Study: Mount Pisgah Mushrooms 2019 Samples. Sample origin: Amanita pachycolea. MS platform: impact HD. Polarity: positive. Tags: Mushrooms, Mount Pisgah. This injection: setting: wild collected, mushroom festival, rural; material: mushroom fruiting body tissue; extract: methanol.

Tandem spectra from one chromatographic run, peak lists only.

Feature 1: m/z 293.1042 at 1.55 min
#m/z|RA
70.0312|0.096
84.0132|0.473
96.9984|0.067
103.0250|0.062
116.0432|0.069
118.0409|0.286
120.0538|1.000
130.0241|0.144
131.0233|0.043
136.0506|0.086
142.0265|0.042
145.0088|0.101
147.0229|0.231
164.0512|0.094
166.0639|0.092
182.0628|0.136
186.0712|0.178
232.0802|0.087

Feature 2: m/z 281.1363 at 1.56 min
#m/z|RA
86.0654|0.043
91.0214|0.045
97.0455|0.289
102.0050|0.044
109.0719|0.044
118.0405|0.044
137.0800|0.064
148.9955|0.053
149.0832|0.180
168.0451|0.060
177.0798|0.095
180.0653|0.046
183.0951|0.183
195.0936|0.802
196.0990|0.076
197.1082|0.047
263.1246|0.069
281.1361|1.000

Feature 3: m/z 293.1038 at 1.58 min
#m/z|RA
70.0322|0.047
84.0128|0.316
96.9978|0.085
103.0268|0.082
107.0209|0.068
116.0429|0.095
118.0409|0.206
120.0537|1.000
130.0244|0.121
131.0225|0.063
136.0496|0.052
147.0241|0.100
164.0523|0.060
166.0644|0.094
182.0628|0.096
186.0709|0.102
195.0934|0.042
232.0786|0.063

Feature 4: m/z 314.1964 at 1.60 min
#m/z|RA
70.0315|0.826
91.0240|0.074
110.0444|0.130
116.0410|0.155
119.9983|0.066
120.0525|0.108
135.0654|0.212
153.0770|0.095
169.0744|0.219
169.1111|1.000
170.1145|0.121
185.0789|0.093
197.1100|0.178
211.1261|0.209
217.1164|0.115
217.1347|0.156
245.1145|0.160
312.1787|0.068

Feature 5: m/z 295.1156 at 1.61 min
#m/z|RA
70.0311|0.061
84.0127|0.356
103.0246|0.135
107.0200|0.033
118.0411|0.162
120.0537|1.000
121.0572|0.058
130.0238|0.048
131.0235|0.052
136.0373|0.151
147.0219|0.133
164.0519|0.066
166.0633|0.106
182.0595|0.092
186.0703|0.161
195.0935|0.051
232.0781|0.040
293.1370|0.042

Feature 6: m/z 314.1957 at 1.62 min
#m/z|RA
70.0305|0.292
109.0732|0.054
116.0421|0.060
135.0632|0.129
152.0847|0.116
153.0791|0.085
169.0751|0.339
169.1115|1.000
170.1175|0.067
176.0710|0.073
183.1258|0.075
197.1085|0.127
200.0895|0.055
211.1241|0.155
216.1058|0.110
217.1364|0.090
245.1103|0.072
312.1906|0.069

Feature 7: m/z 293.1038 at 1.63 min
#m/z|RA
84.0124|0.428
96.9978|0.083
102.0258|0.057
103.0235|0.097
116.0433|0.060
118.0413|0.258
120.0537|1.000
130.0242|0.094
131.0229|0.054
136.0489|0.054
142.0252|0.049
145.0064|0.059
147.0240|0.190
164.0513|0.063
166.0639|0.112
182.0586|0.077
186.0708|0.100
232.0805|0.063

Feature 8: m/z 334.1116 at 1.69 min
#m/z|RA
84.0136|0.067
102.0257|1.000
115.0063|0.075
118.0383|0.088
119.0205|0.105
128.0126|0.074
146.0341|0.157
159.0701|0.076
160.0537|0.090
168.0364|0.112
169.0443|0.323
188.0499|0.303
199.0303|0.065
231.0452|0.080
233.0559|0.761
288.1048|0.346
289.1069|0.067
334.1120|0.080

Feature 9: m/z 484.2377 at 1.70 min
#m/z|RA
70.0296|0.050
84.0118|0.151
101.0432|0.137
110.0424|0.095
116.0426|0.136
126.0273|0.138
138.0308|0.068
181.0764|0.156
209.0805|0.051
213.1044|1.000
214.0528|0.063
214.1081|0.081
251.0973|0.068
254.1023|0.054
257.0795|0.054
260.0602|0.062
261.0172|0.053
271.0956|0.074

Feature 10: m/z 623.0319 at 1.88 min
#m/z|RA
289.9313|0.052
331.9422|0.078
351.9538|0.042
353.9461|0.041
393.9621|0.153
413.9686|0.088
415.9668|0.111
455.9825|0.121
457.9760|0.043
475.9896|0.169
477.9844|0.325
540.0036|0.801
541.0090|0.092
558.0141|0.225
623.0309|1.000

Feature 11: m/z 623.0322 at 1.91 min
#m/z|RA
289.9299|0.050
290.9136|0.041
331.9445|0.082
351.9504|0.065
393.9620|0.159
413.9710|0.107
415.9646|0.106
455.9807|0.141
475.9884|0.142
477.9845|0.294
540.0041|0.816
541.0054|0.092
558.0133|0.259
623.0320|1.000

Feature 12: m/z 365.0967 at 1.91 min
#m/z|RA
118.0415|0.069
128.0463|0.065
130.0389|0.048
142.0255|0.229
154.0640|0.205
158.9804|0.068
176.0660|0.062
182.0619|0.092
191.0432|0.054
200.0682|0.050
203.0328|0.244
211.1289|0.053
228.0674|0.059
250.0239|0.050
337.1916|0.053
338.1955|0.072
365.0965|1.000

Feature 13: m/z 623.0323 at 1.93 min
#m/z|RA
289.9297|0.070
291.9261|0.038
331.9448|0.098
351.9500|0.075
353.9468|0.043
373.9546|0.042
393.9630|0.172
413.9681|0.106
415.9657|0.080
455.9811|0.167
475.9894|0.169
477.9849|0.297
478.9834|0.040
540.0038|0.795
541.0015|0.084
558.0149|0.275
623.0321|1.000

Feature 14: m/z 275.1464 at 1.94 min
#m/z|RA
83.0545|0.151
84.0128|0.546
86.0667|0.092
100.0818|1.000
114.0257|0.056
118.0410|0.225
120.0545|0.086
130.0215|0.144
146.0363|0.408
146.0951|0.125
147.0281|0.095
160.0634|0.063
164.0503|0.133
166.0993|0.089
170.0363|0.234
184.1140|0.127
188.0519|0.194
212.1114|0.195

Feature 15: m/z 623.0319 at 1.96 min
#m/z|RA
125.9648|0.040
269.9240|0.040
287.9343|0.041
289.9303|0.050
331.9451|0.083
351.9499|0.070
353.9501|0.041
393.9638|0.190
413.9705|0.128
415.9655|0.116
455.9838|0.151
457.9781|0.071
475.9869|0.156
477.9846|0.318
540.0035|0.922
541.0052|0.100
558.0137|0.261
623.0306|1.000

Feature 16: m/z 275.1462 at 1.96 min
#m/z|RA
70.0308|0.091
84.0127|0.523
86.0652|0.051
100.0829|1.000
118.0408|0.127
130.0232|0.228
130.9762|0.059
132.0561|0.049
144.0593|0.062
146.0347|0.136
146.0926|0.155
148.9883|0.048
164.0521|0.070
170.0394|0.096
181.0765|0.049
184.1131|0.115
212.1103|0.231
258.1165|0.056

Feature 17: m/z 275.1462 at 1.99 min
#m/z|RA
83.0535|0.085
84.0129|0.514
84.0494|0.040
85.0174|0.033
86.0653|0.043
100.0825|1.000
101.0843|0.054
102.0259|0.065
118.0388|0.051
130.0232|0.172
142.0254|0.042
146.0348|0.047
146.0928|0.125
166.1017|0.030
184.1127|0.075
212.1097|0.187
213.1104|0.035
258.1184|0.068

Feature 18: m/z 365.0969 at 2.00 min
#m/z|RA
114.0299|0.058
118.0416|0.149
123.0270|0.067
126.0643|0.093
142.0307|0.063
154.0622|0.136
156.0805|0.048
203.0321|0.293
203.0904|0.051
228.0729|0.109
319.1775|0.064
337.1933|0.096
365.0957|1.000

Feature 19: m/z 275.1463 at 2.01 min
#m/z|RA
83.0536|0.069
84.0128|0.468
85.0175|0.024
86.0640|0.024
100.0826|1.000
101.0867|0.042
102.0263|0.041
114.0273|0.018
118.0392|0.022
130.0235|0.167
146.0359|0.034
146.0937|0.125
166.1003|0.033
170.0391|0.018
184.1116|0.099
212.1095|0.230
213.1136|0.018
258.1211|0.077

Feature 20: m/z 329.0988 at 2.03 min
#m/z|RA
110.0435|0.537
122.0448|0.314
123.0523|1.000
124.0615|0.160
132.0741|0.104
137.0558|0.284
144.0233|0.136
167.0716|0.132
170.0543|0.091
177.0917|0.077
191.1091|0.143
221.1199|0.159
222.1286|0.114
223.0831|0.075
225.0831|0.089
253.0957|0.476
281.0969|0.102
329.0978|0.345

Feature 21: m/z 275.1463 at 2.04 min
#m/z|RA
83.0537|0.078
84.0128|0.612
84.9965|0.025
85.0160|0.034
100.0825|1.000
101.0862|0.048
102.0256|0.033
114.0278|0.032
118.0404|0.016
130.0237|0.155
142.0260|0.035
146.0934|0.124
156.0431|0.016
166.1019|0.028
184.1121|0.141
211.1237|0.029
212.1099|0.218
258.1177|0.085

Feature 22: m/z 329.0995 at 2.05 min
#m/z|RA
70.0335|0.083
83.0162|0.072
110.0422|0.252
122.0446|0.407
123.0521|1.000
124.0610|0.162
137.0567|0.200
139.0731|0.199
144.0224|0.190
149.0784|0.100
167.0702|0.139
175.0643|0.077
191.1100|0.211
204.0942|0.092
221.1242|0.128
235.0718|0.079
253.0972|0.276
329.0996|0.449

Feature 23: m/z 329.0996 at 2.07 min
#m/z|RA
110.0434|0.375
122.0439|0.244
123.0529|1.000
124.0594|0.095
137.0564|0.204
139.0736|0.080
144.0247|0.109
148.0637|0.087
167.0692|0.087
171.0895|0.099
174.0799|0.071
177.0909|0.138
191.1087|0.226
221.1176|0.103
222.1280|0.105
253.0954|0.436
281.0913|0.103
329.0982|0.318

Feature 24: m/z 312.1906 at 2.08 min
#m/z|RA
70.0316|0.055
84.9971|0.038
98.0296|0.071
135.0669|0.042
141.0777|0.073
147.0255|0.039
161.0773|0.036
166.0998|0.050
169.0759|0.119
169.1137|0.080
183.1275|0.466
184.1295|0.067
211.1257|1.000
212.1277|0.143
215.1204|0.034
253.1506|0.127
270.1797|0.140
312.1905|0.137

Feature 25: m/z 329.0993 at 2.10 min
#m/z|RA
110.0430|0.400
122.0455|0.328
123.0517|1.000
124.0576|0.175
137.0567|0.278
139.0719|0.157
144.0246|0.090
149.0822|0.156
163.0755|0.104
174.0797|0.083
177.0883|0.086
183.1293|0.081
191.1091|0.229
219.1058|0.127
221.1219|0.125
253.0959|0.365
281.0963|0.102
329.0986|0.399

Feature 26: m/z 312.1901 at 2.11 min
#m/z|RA
70.0309|0.094
85.0444|0.033
98.0298|0.082
116.0429|0.041
141.0822|0.035
169.0750|0.094
169.1109|0.145
182.1451|0.047
183.1296|0.371
184.1313|0.043
211.1267|1.000
212.1285|0.118
227.0649|0.035
253.1507|0.109
270.1809|0.078
271.1853|0.038
295.1650|0.036
312.1888|0.162

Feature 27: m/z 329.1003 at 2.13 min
#m/z|RA
110.0428|0.387
122.0450|0.278
123.0522|1.000
124.0601|0.247
137.0578|0.231
139.0725|0.084
144.0228|0.086
148.0627|0.087
170.0519|0.113
171.0906|0.092
191.1090|0.192
219.1086|0.087
221.1209|0.101
222.1278|0.083
223.0826|0.080
253.0959|0.342
281.0965|0.082
329.0975|0.349

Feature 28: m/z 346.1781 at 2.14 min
#m/z|RA
70.0305|0.046
86.0654|0.025
98.0293|0.092
99.0355|0.025
120.0536|0.067
172.0879|0.043
175.0652|0.077
185.0817|0.040
200.0879|0.118
217.1154|0.373
218.1200|0.068
244.1291|0.038
245.1123|1.000
246.1165|0.196
247.1173|0.034
287.1351|0.137
304.1659|0.133
346.1743|0.234

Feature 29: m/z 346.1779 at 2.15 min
#m/z|RA
70.0309|0.025
86.0663|0.025
91.0229|0.032
98.0314|0.068
120.0528|0.096
172.0908|0.047
175.0655|0.057
200.0864|0.082
216.1318|0.029
217.1156|0.364
218.1158|0.048
244.1267|0.029
245.1127|1.000
246.1162|0.124
287.1350|0.131
304.1667|0.122
305.1684|0.028
346.1771|0.187

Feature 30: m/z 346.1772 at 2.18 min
#m/z|RA
91.0235|0.029
98.0304|0.078
120.0535|0.082
121.0531|0.018
172.0903|0.043
175.0656|0.066
200.0881|0.125
216.1334|0.034
217.1156|0.389
218.1206|0.069
244.1294|0.036
245.1133|1.000
246.1158|0.119
247.1177|0.018
287.1369|0.090
288.1413|0.023
304.1626|0.101
346.1765|0.148

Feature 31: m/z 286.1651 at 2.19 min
#m/z|RA
70.0304|0.166
86.0651|0.510
97.0448|0.095
104.9712|0.164
112.0575|0.123
115.0590|0.117
116.0425|1.000
141.0770|0.521
143.0938|0.718
144.0961|0.126
156.0511|0.097
181.1125|0.152
185.0750|0.125
198.1066|0.126
227.1231|0.213
238.0708|0.105
251.1051|0.090
284.1550|0.253

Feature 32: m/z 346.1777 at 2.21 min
#m/z|RA
91.0250|0.035
98.0305|0.085
112.0618|0.022
120.0537|0.066
172.0899|0.042
175.0652|0.072
200.0873|0.084
216.1293|0.022
217.1161|0.339
218.1191|0.036
244.1280|0.046
245.1125|1.000
246.1157|0.117
287.1366|0.094
288.1376|0.017
304.1649|0.126
305.1672|0.022
346.1774|0.157

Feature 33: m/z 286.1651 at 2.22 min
#m/z|RA
70.0318|0.144
86.0656|0.604
98.0309|0.080
115.0574|0.086
116.0436|1.000
123.0551|0.081
128.0571|0.068
141.0788|0.382
143.0935|0.580
147.0249|0.158
159.0699|0.084
181.1140|0.116
197.1122|0.073
198.1100|0.064
227.1234|0.218
238.0696|0.254
239.0704|0.075
284.1527|0.199

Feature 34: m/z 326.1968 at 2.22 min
#m/z|RA
70.0321|0.227
84.9981|0.210
86.0653|0.095
96.9991|0.105
110.0427|0.328
116.0433|0.261
122.0438|0.223
123.0524|0.805
124.0597|0.219
137.0567|0.270
144.0252|0.098
183.1272|1.000
184.1325|0.152
191.1084|0.192
211.1236|0.120
221.1243|0.124
253.0972|0.288
281.0935|0.155

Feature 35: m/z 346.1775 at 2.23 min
#m/z|RA
91.0237|0.028
98.0305|0.082
120.0535|0.081
130.0401|0.019
172.0910|0.038
175.0653|0.073
200.0884|0.108
201.0901|0.020
216.1318|0.038
217.1159|0.384
218.1189|0.041
244.1279|0.051
245.1127|1.000
246.1150|0.130
287.1368|0.098
288.1412|0.020
304.1650|0.119
346.1771|0.169

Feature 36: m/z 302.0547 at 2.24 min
#m/z|RA
91.0249|0.065
98.0299|0.189
110.0435|0.049
120.0543|0.192
131.0289|0.065
132.0549|0.061
146.0337|0.048
156.9872|0.124
159.0695|0.133
172.0908|0.126
175.0661|0.135
188.0531|0.068
200.0892|0.199
217.1151|0.667
218.1192|0.074
245.1122|1.000
246.1139|0.051
287.1335|0.069

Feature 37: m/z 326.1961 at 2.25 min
#m/z|RA
70.0311|0.537
110.0425|0.669
116.0434|0.350
122.0437|0.471
123.0523|1.000
124.0615|0.229
137.0569|0.208
139.0736|0.227
144.0243|0.140
148.0628|0.119
167.0735|0.110
177.0934|0.141
183.1279|0.971
184.1324|0.146
191.1082|0.301
221.1212|0.147
253.0979|0.334
281.0904|0.141

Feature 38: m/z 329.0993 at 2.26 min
#m/z|RA
110.0433|0.483
114.9934|0.060
122.0448|0.269
123.0521|1.000
124.0583|0.204
137.0573|0.235
139.0736|0.098
144.0230|0.097
170.0515|0.060
177.0923|0.102
183.1281|0.060
191.1092|0.160
219.1076|0.069
221.1230|0.136
223.0823|0.083
253.0957|0.309
281.0940|0.082
329.1002|0.316

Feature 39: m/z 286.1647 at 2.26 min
#m/z|RA
70.0303|0.257
86.0652|0.789
95.0322|0.060
98.0301|0.135
102.0264|0.082
112.0588|0.063
115.0588|0.115
116.0425|0.895
117.0461|0.115
141.0785|0.236
143.0929|1.000
147.0224|0.060
185.0760|0.067
224.1217|0.060
227.1211|0.339
238.0689|0.228
239.0777|0.084
284.0808|0.075

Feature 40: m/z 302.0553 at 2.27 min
#m/z|RA
70.0318|0.101
98.0299|0.185
120.0544|0.185
130.0403|0.088
131.0271|0.092
156.9872|0.154
159.0670|0.131
170.0755|0.062
172.0899|0.136
175.0652|0.117
188.0524|0.072
200.0873|0.292
201.0954|0.063
217.1156|0.649
218.1193|0.058
245.1119|1.000
246.1145|0.115
287.1374|0.136

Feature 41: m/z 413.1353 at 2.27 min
#m/z|RA
97.0463|0.016
102.0267|0.018
118.0443|0.015
120.0398|0.034
136.0367|1.000
137.0389|0.088
148.0329|0.014
162.0182|0.594
163.0215|0.054
203.0910|0.012
226.1006|0.016
234.0595|0.015
253.1027|0.018
268.0855|0.013
269.0609|0.013
281.0851|0.244
282.0886|0.031
283.0869|0.015

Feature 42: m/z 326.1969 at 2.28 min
#m/z|RA
70.0314|0.400
81.0119|0.106
86.0655|0.194
110.0430|0.408
116.0444|0.326
122.0457|0.369
123.0524|1.000
124.0588|0.223
127.0127|0.093
137.0579|0.092
139.0721|0.173
144.0227|0.142
183.1295|0.870
185.0762|0.095
191.1102|0.217
211.1264|0.117
221.1229|0.163
253.0975|0.397

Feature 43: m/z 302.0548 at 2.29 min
#m/z|RA
91.0229|0.102
98.0309|0.249
120.0531|0.216
130.0402|0.057
130.9759|0.065
131.0260|0.173
132.0529|0.069
144.0558|0.075
156.9869|0.106
159.0706|0.083
172.0876|0.100
175.0650|0.163
200.0871|0.231
217.1156|0.561
243.0973|0.055
245.1126|1.000
246.1145|0.075
287.1347|0.084

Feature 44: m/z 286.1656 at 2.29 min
#m/z|RA
70.0316|0.245
86.0651|0.869
98.0309|0.261
102.0250|0.105
112.0593|0.166
115.0585|0.365
116.0435|0.744
129.0774|0.068
135.0669|0.128
141.0767|0.072
143.0932|1.000
147.0260|0.092
185.0813|0.060
227.1217|0.394
238.0704|0.350
239.0737|0.110
241.1507|0.069
284.0802|0.068

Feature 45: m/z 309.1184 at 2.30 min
#m/z|RA
60.9753|0.113
70.0316|0.210
84.0132|0.141
102.0233|0.062
116.0420|0.120
118.0408|1.000
127.0052|0.058
147.0217|0.103
149.0195|0.066
164.0526|0.183
169.1115|0.079
173.0526|0.070
182.0591|0.067
190.9844|0.057
226.0535|0.064
227.0088|0.069
261.1088|0.081
307.1472|0.059

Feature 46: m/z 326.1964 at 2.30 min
#m/z|RA
70.0318|0.199
84.9968|0.115
86.0655|0.136
95.0316|0.068
110.0418|0.253
116.0422|0.430
122.0432|0.164
123.0522|0.376
124.0617|0.090
127.0123|0.085
137.0606|0.107
169.0747|0.070
183.1295|1.000
184.1320|0.071
191.1081|0.142
211.1255|0.170
221.1213|0.120
239.1014|0.076

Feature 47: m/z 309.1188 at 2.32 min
#m/z|RA
60.9755|0.063
70.0310|0.284
84.0133|0.054
110.0424|0.052
116.0415|0.055
118.0417|1.000
119.0456|0.050
130.0240|0.072
130.9774|0.046
147.0238|0.150
164.0503|0.053
169.1109|0.079
170.0776|0.088
173.0521|0.095
185.0797|0.057
208.9944|0.055
244.0866|0.054
261.1118|0.074

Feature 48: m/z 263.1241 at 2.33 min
#m/z|RA
70.0323|0.067
93.0374|0.020
98.9464|0.034
100.9925|0.025
102.0244|0.024
103.0247|0.105
116.0438|0.200
118.0402|0.032
120.0537|1.000
121.0574|0.106
122.0462|0.019
130.9782|0.042
152.0467|0.060
172.9726|0.021
185.0256|0.021
190.9845|0.021
198.0583|0.018
208.9970|0.024

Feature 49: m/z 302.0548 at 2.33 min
#m/z|RA
91.0238|0.110
98.0291|0.172
102.0265|0.089
120.0541|0.198
130.0402|0.061
131.0269|0.131
144.0572|0.067
147.0225|0.068
156.9882|0.137
159.0687|0.116
170.0742|0.068
172.0902|0.152
175.0658|0.191
200.0889|0.240
217.1153|0.659
218.1219|0.052
245.1127|1.000
300.1144|0.065

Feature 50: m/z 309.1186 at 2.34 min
#m/z|RA
70.0314|0.263
84.0124|0.165
101.0123|0.070
102.0262|0.084
116.0424|0.107
118.0415|1.000
120.0355|0.057
130.0241|0.068
130.0603|0.069
134.0719|0.066
142.0261|0.143
147.0240|0.148
161.0400|0.107
164.0508|0.187
169.1125|0.078
178.0683|0.146
261.1097|0.095
307.1489|0.070

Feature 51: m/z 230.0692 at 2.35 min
#m/z|RA
84.0125|0.085
86.0302|0.168
86.0648|0.060
96.0133|0.118
96.9987|0.351
108.0518|0.371
112.0116|0.119
114.0274|0.284
117.0097|0.059
127.0062|0.340
136.0500|0.480
137.0541|0.070
138.0658|0.083
140.0088|0.266
145.0062|0.090
182.0600|1.000
183.0641|0.094
184.0195|0.081

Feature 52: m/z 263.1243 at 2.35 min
#m/z|RA
70.0317|0.103
72.9949|0.019
93.0385|0.028
103.0253|0.118
109.0370|0.020
110.0312|0.019
116.0433|0.284
117.0463|0.026
118.0413|0.032
120.0541|1.000
121.0592|0.082
122.0464|0.026
124.0509|0.022
135.0675|0.025
144.0264|0.024
150.0308|0.026
152.0445|0.021
208.9952|0.021

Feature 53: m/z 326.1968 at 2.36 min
#m/z|RA
70.0317|0.339
84.9975|0.103
86.0652|0.132
102.0256|0.046
116.0425|0.448
127.0097|0.064
147.0226|0.074
149.0819|0.056
157.9886|0.062
169.0766|0.100
170.0526|0.067
182.0707|0.086
183.1290|1.000
184.1303|0.066
211.1247|0.101
229.1392|0.055
262.0920|0.064
309.1184|0.047

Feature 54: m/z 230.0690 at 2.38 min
#m/z|RA
69.0235|0.056
84.0136|0.067
86.0290|0.070
96.0143|0.112
96.9985|0.312
98.9448|0.107
108.0520|0.578
110.0698|0.096
112.0108|0.084
114.0276|0.286
117.0096|0.087
127.0064|0.407
136.0507|0.727
140.0096|0.187
145.0075|0.097
182.0603|1.000
184.0213|0.077
184.0697|0.069

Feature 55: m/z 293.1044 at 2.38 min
#m/z|RA
70.0311|0.203
84.0129|0.604
84.9983|0.151
96.9970|0.194
116.0464|0.186
117.0092|0.104
118.0407|1.000
130.0237|0.137
143.0287|0.096
145.0088|0.104
146.0363|0.298
147.0224|0.579
164.0508|0.384
169.0786|0.092
182.0601|0.492
188.0498|0.148
195.0927|0.103
197.1096|0.150

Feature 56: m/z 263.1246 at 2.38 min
#m/z|RA
70.0318|0.067
84.0126|0.023
103.0245|0.109
116.0429|0.273
118.0408|0.061
119.0418|0.028
120.0538|1.000
121.0558|0.072
122.0451|0.018
124.0489|0.019
125.9994|0.021
130.0391|0.027
145.0476|0.018
152.0485|0.040
170.0570|0.023
174.0650|0.023
208.9975|0.059
215.1215|0.022

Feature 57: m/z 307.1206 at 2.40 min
#m/z|RA
70.0314|0.195
84.0129|0.444
101.0131|0.134
118.0415|1.000
130.0239|0.126
130.0600|0.132
142.0251|0.119
147.0223|0.073
161.0393|0.359
169.0751|0.094
178.0688|0.261
181.0766|0.082
182.0598|0.087
196.0760|0.123
218.1165|0.105
230.0659|0.075
246.1151|0.215
290.0943|0.091

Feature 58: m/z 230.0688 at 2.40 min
#m/z|RA
84.0125|0.122
86.0291|0.097
96.0148|0.161
96.9993|0.489
100.0822|0.114
108.0520|0.405
114.0271|0.374
117.0108|0.091
127.0067|0.417
130.0380|0.097
136.0509|0.750
140.0104|0.312
145.0077|0.158
147.0223|0.086
182.0604|1.000
183.0665|0.133
184.0212|0.194
184.0617|0.108

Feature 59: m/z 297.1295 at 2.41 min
#m/z|RA
95.0293|0.152
97.0427|0.121
111.0637|0.144
120.0531|0.231
125.9966|0.097
136.0391|0.249
152.0088|0.354
168.0750|0.153
170.0212|0.263
175.0635|0.117
195.0937|0.296
197.1090|0.201
209.1093|0.200
252.1024|0.138
277.1417|0.150
279.1209|0.241
295.1530|1.000
297.1292|0.238

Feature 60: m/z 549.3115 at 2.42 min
#m/z|RA
84.0123|0.027
100.0826|0.298
101.0862|0.022
130.0244|0.055
146.0933|0.652
147.0970|0.062
184.1130|0.016
212.1100|0.174
213.1143|0.018
257.1336|0.020
258.1186|0.205
259.1211|0.030
275.1461|1.000
276.1499|0.160
277.1501|0.020
297.1315|0.018

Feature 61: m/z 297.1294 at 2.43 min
#m/z|RA
84.0126|0.112
91.0246|0.104
111.0630|0.201
120.0537|0.119
136.0362|0.292
149.0870|0.108
152.0077|0.263
163.1006|0.110
168.0780|0.109
170.0208|0.242
173.0728|0.110
195.0932|0.311
197.1122|0.180
209.1103|0.323
252.1042|0.267
279.1191|0.121
295.1521|1.000
297.1292|0.223

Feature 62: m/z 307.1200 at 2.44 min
#m/z|RA
70.0313|0.182
84.0124|0.464
101.0123|0.079
118.0411|1.000
119.0456|0.069
130.0247|0.079
130.0604|0.152
142.0258|0.115
161.0406|0.317
164.0518|0.067
173.0525|0.066
178.0675|0.237
182.0609|0.069
190.9849|0.107
196.0778|0.154
246.1150|0.160
290.0900|0.084
291.1547|0.070

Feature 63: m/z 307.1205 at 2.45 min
#m/z|RA
70.0314|0.221
84.0131|0.447
88.0074|0.069
101.0116|0.133
118.0411|1.000
130.0247|0.126
130.0605|0.176
134.0717|0.095
142.0247|0.110
161.0397|0.383
169.0742|0.094
178.0679|0.315
182.0610|0.077
190.9857|0.083
196.0762|0.201
208.9959|0.069
246.1168|0.076
291.1581|0.091

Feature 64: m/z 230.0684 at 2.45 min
#m/z|RA
86.0278|0.084
96.0149|0.072
96.9986|0.496
108.0521|0.425
109.0541|0.081
112.0114|0.070
114.0276|0.204
117.0090|0.088
127.0061|0.226
136.0506|0.575
138.0137|0.057
138.0656|0.061
140.0092|0.288
142.0248|0.069
145.0074|0.134
182.0606|1.000
183.0680|0.124
184.0209|0.163

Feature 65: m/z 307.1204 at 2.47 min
#m/z|RA
70.0311|0.202
84.0128|0.597
101.0126|0.076
118.0410|1.000
119.0426|0.067
130.0245|0.116
130.0604|0.141
134.0707|0.103
136.0500|0.067
142.0274|0.094
159.0245|0.073
161.0406|0.284
178.0682|0.292
196.0777|0.217
218.1190|0.078
230.0681|0.085
246.1143|0.078
291.1613|0.067

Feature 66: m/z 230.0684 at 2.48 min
#m/z|RA
84.0131|0.050
86.0287|0.110
96.0140|0.097
96.9977|0.343
108.0524|0.436
109.0566|0.048
112.0112|0.067
114.0269|0.184
117.0094|0.070
124.0506|0.041
127.0067|0.117
136.0507|0.567
138.0656|0.043
140.0095|0.249
145.0076|0.095
154.0636|0.057
182.0605|1.000
183.0638|0.061

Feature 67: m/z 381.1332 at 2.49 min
#m/z|RA
86.0651|0.140
89.0113|0.184
102.0259|0.180
110.0418|0.125
116.0418|0.109
118.0411|0.131
122.0439|0.774
127.0608|0.219
136.0511|0.098
144.0231|0.219
148.0284|0.111
155.0586|0.273
156.0466|0.120
164.0523|0.118
182.0608|0.134
190.0774|0.521
196.0349|0.181
238.0849|1.000

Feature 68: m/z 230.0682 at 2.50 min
#m/z|RA
84.0117|0.043
86.0287|0.173
96.0142|0.094
96.0509|0.047
96.9981|0.354
108.0525|0.449
112.0109|0.119
114.0270|0.347
117.0107|0.048
127.0056|0.180
136.0506|0.666
138.0663|0.060
140.0093|0.322
142.0250|0.063
145.0072|0.099
154.0636|0.061
182.0603|1.000
183.0637|0.102

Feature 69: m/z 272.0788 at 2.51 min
#m/z|RA
95.0296|0.179
98.0300|0.184
100.0822|0.500
113.0796|0.119
124.0733|0.175
130.0247|0.194
130.0355|0.185
137.0823|0.223
151.0983|0.134
156.0562|0.145
165.1174|0.212
166.0993|0.161
169.0750|0.392
183.1293|0.735
184.0552|0.223
211.1256|1.000
212.0384|0.166
212.1279|0.209

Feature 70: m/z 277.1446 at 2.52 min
#m/z|RA
60.9744|0.118
70.0311|0.437
84.0130|0.328
100.0834|0.429
102.0256|0.280
113.0787|0.174
118.0415|1.000
120.0540|0.567
130.0228|0.152
141.0771|0.361
146.0940|0.118
156.0573|0.268
183.1291|0.185
184.0549|0.422
202.0678|0.168
217.0893|0.152
229.1386|0.159
246.0722|0.249

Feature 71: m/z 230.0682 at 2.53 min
#m/z|RA
69.0005|0.048
84.0127|0.063
86.0283|0.166
96.0145|0.141
96.9981|0.267
108.0521|0.428
112.0116|0.095
114.0264|0.273
117.0097|0.074
127.0058|0.087
136.0509|0.626
137.0528|0.041
138.0652|0.057
140.0096|0.267
142.0245|0.053
145.0072|0.079
182.0603|1.000
183.0636|0.078

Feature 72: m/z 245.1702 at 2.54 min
#m/z|RA
70.0313|0.078
84.0130|0.056
86.0650|1.000
87.0685|0.172
91.0233|0.070
93.0398|0.054
103.0258|0.079
108.0538|0.079
109.0474|0.055
132.0749|0.075
146.0368|0.102
159.0082|0.082
160.0651|0.057
165.0235|0.058
170.0562|0.090
182.0655|0.081
200.1050|0.057
227.1011|0.196

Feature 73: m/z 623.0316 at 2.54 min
#m/z|RA
269.9217|0.035
289.9308|0.050
290.9143|0.037
331.9414|0.071
351.9486|0.046
393.9634|0.157
413.9701|0.096
415.9651|0.096
455.9831|0.134
475.9901|0.177
477.9845|0.239
540.0032|0.725
541.0042|0.069
558.0138|0.219
623.0315|1.000

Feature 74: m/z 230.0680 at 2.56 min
#m/z|RA
84.0129|0.055
86.0288|0.125
96.0144|0.101
96.9985|0.298
101.0119|0.031
108.0523|0.483
112.0116|0.061
114.0276|0.289
117.0094|0.058
127.0064|0.073
136.0504|0.734
137.0555|0.045
140.0092|0.275
142.0259|0.057
145.0079|0.073
154.0630|0.035
182.0605|1.000
183.0651|0.083
